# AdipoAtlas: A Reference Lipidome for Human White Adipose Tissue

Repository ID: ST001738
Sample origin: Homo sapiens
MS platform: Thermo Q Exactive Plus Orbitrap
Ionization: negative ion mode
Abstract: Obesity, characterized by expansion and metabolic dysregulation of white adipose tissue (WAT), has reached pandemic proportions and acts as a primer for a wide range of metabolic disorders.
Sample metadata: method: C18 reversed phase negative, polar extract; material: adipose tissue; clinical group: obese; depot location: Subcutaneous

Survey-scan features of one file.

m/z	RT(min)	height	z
204.124	1.01	1.8e5	-
112.982	1.01	1.7e5	-
292.987	1.01	1.7e5	-
128.035	1.01	1.5e5	-
207.087	1.01	1.2e5	-
174.899	1.01	1.2e5	-
224.999	1.01	1.1e5	-
251.114	1.01	1.0e5	-
163.061	1.01	1.0e5	-
151.026	1.01	1.0e5	-
111.020	1.01	8.3e4	-
332.922	1.01	7.4e4	-
124.007	1.01	5.3e4	-
788.845	1.01	4.6e4	-
275.075	1.01	4.5e4	-
1161.774	1.01	4.0e4	-
140.910	1.01	3.9e4	-
1229.760	1.01	3.7e4	-
231.048	1.01	3.6e4	-
226.995	1.02	2.1e5	-
360.974	1.02	1.7e5	-
928.835	1.02	1.6e5	-
179.058	1.02	1.2e5	-
826.854	1.02	1.1e5	-
210.884	1.02	8.8e4	-
274.962	1.02	8.8e4	-
894.841	1.02	8.2e4	-
195.066	1.02	7.9e4	-
991.807	1.02	7.5e4	-
197.043	1.02	7.4e4	-
213.038	1.02	7.3e4	-
186.929	1.02	6.7e4	-
227.054	1.02	5.9e4	-
113.061	1.02	5.2e4	-
1030.815	1.02	4.2e4	-
1025.801	1.02	4.1e4	-
111.045	1.02	4.1e4	-
1200.783	1.02	4.0e4	-
211.059	1.02	3.9e4	-
157.012	1.03	8.5e5	1
276.956	1.03	2.1e5	-
171.027	1.03	1.3e5	-
119.035	1.03	1.1e5	-
146.983	1.03	1.1e5	-
243.062	1.03	9.6e4	-
187.022	1.03	6.6e4	-
174.002	1.03	6.5e4	-
309.057	1.03	5.7e4	-
187.061	1.03	4.6e4	-
278.954	1.04	1.2e5	-
1064.809	1.04	9.2e4	-
142.996	1.04	8.2e4	-
176.896	1.04	6.2e4	-
690.879	1.04	5.8e4	-
189.077	1.04	5.7e4	-
758.866	1.04	1.1e5	-
719.858	1.04	9.0e4	-
377.044	1.04	3.5e4	-
444.094	1.05	1.3e5	-
164.071	1.05	1.0e5	-
174.897	1.05	7.0e4	-
232.929	1.05	6.7e4	-
793.362	1.05	4.6e4	-
402.178	1.05	4.6e4	-
141.894	1.05	4.5e4	-
924.820	1.05	4.5e4	-
229.069	1.05	4.1e4	-
191.930	1.05	4.0e4	-
672.859	1.05	3.5e4	-
213.015	1.06	4.2e5	1
139.897	1.06	1.6e5	-
138.913	1.06	8.3e4	-
446.092	1.06	8.0e4	-
133.051	1.06	5.6e4	-
1132.796	1.06	5.6e4	-
253.069	1.06	4.6e4	-
140.911	1.06	3.8e4	-
1059.794	1.06	3.6e4	-
172.900	1.07	3.0e5	-
996.822	1.07	1.1e5	-
183.027	1.07	4.9e4	-
145.050	1.08	1.7e5	-
384.250	1.08	1.2e5	-
215.054	1.08	9.2e4	-
203.092	1.08	7.8e4	-
141.895	1.08	7.5e4	-
374.221	1.08	6.9e4	-
189.057	1.08	6.0e4	-
232.058	1.08	5.4e4	-
181.051	1.08	4.3e4	-
102.902	1.08	3.8e4	-
185.011	1.08	3.8e4	-
234.928	1.08	3.6e4	-
147.066	1.09	3.4e5	-
241.069	1.09	1.9e5	-
159.066	1.09	1.7e5	-
228.960	1.09	1.5e5	-
215.092	1.09	1.4e5	-
174.085	1.09	9.4e4	-
201.077	1.09	8.3e4	-
497.334	1.09	7.3e4	-
230.958	1.09	6.5e4	-
219.087	1.09	4.0e4	-
138.056	1.09	3.8e4	-
428.961	1.10	1.2e5	-
632.924	1.10	9.2e4	-
346.196	1.10	8.0e4	-
183.066	1.10	7.5e4	-
185.043	1.10	6.0e4	-
126.031	1.10	4.1e4	-
201.038	1.10	3.5e4	-
836.886	1.10	3.3e4	-
115.040	1.11	3.1e5	1
103.040	1.11	2.1e5	-
564.936	1.11	1.3e5	-
260.069	1.11	9.6e4	-
125.061	1.11	4.4e4	-
622.895	1.11	3.4e4	-
173.082	1.11	1.1e6	-
196.025	1.11	6.3e5	1
129.056	1.11	3.3e5	-
157.050	1.11	9.5e4	-
127.040	1.11	8.2e4	-
271.166	1.11	7.4e4	-
700.911	1.11	5.4e4	-
241.125	1.11	4.3e4	-
405.020	1.11	4.0e4	-
768.898	1.11	3.9e4	-
105.017	1.11	3.9e4	-
158.975	1.12	7.2e5	-
161.082	1.12	1.6e5	-
217.108	1.12	1.3e5	-
229.108	1.12	8.1e4	-
306.880	1.12	5.6e4	-
112.999	1.12	5.4e4	-
141.056	1.12	4.8e4	-
146.025	1.12	4.8e4	-
127.076	1.12	4.3e4	-
802.816	1.12	4.1e4	-
550.814	1.12	4.0e4	-
115.021	1.13	1.2e5	-
131.061	1.13	7.3e4	-
255.085	1.13	7.1e4	-
257.103	1.13	5.3e4	-
259.119	1.13	5.1e4	-
158.082	1.13	4.7e4	-
304.881	1.13	4.1e4	-
205.108	1.13	4.0e4	-
206.082	1.13	3.7e4	-
101.024	1.14	9.1e4	-
199.059	1.14	7.7e4	-
164.037	1.14	5.3e4	-
227.092	1.14	4.8e4	-
450.918	1.14	4.0e4	-
261.134	1.14	3.8e4	-
139.076	1.14	3.7e4	-
117.056	1.15	3.1e5	-
264.927	1.15	1.5e5	-
171.947	1.15	1.2e5	-
496.949	1.15	1.1e5	-
390.000	1.15	1.1e5	-
183.005	1.15	6.0e4	-
395.894	1.15	5.8e4	-
718.856	1.15	4.4e4	-
182.012	1.15	3.4e4	-
223.098	1.15	3.4e4	-
180.016	1.16	2.9e5	-
582.881	1.16	9.9e4	-
188.111	1.16	7.1e4	-
186.077	1.16	7.1e4	-
172.098	1.16	6.1e4	-
257.140	1.16	5.8e4	-
734.828	1.16	5.5e4	-
185.082	1.17	2.4e5	-
199.098	1.17	2.0e5	-
530.866	1.17	1.2e5	-
666.841	1.17	8.7e4	-
650.868	1.17	6.4e4	-
391.998	1.17	5.6e4	-
165.031	1.17	4.1e4	-
187.097	1.17	7.9e5	1
143.071	1.17	2.9e5	-
151.040	1.17	2.0e5	-
167.071	1.17	1.4e5	-
193.090	1.17	5.7e4	-
220.101	1.17	5.3e4	-
241.108	1.17	4.4e4	-
452.850	1.17	3.6e4	-
121.029	1.18	7.9e5	-
598.853	1.18	1.2e5	-
231.124	1.18	8.3e4	-
197.082	1.18	6.5e4	-
386.858	1.18	3.8e4	-
433.875	1.18	3.5e4	-
163.033	1.19	8.0e5	1
131.071	1.19	7.5e5	1
394.891	1.19	7.1e5	-
388.996	1.19	7.0e5	-
325.059	1.19	3.3e5	1
390.994	1.19	3.0e5	-
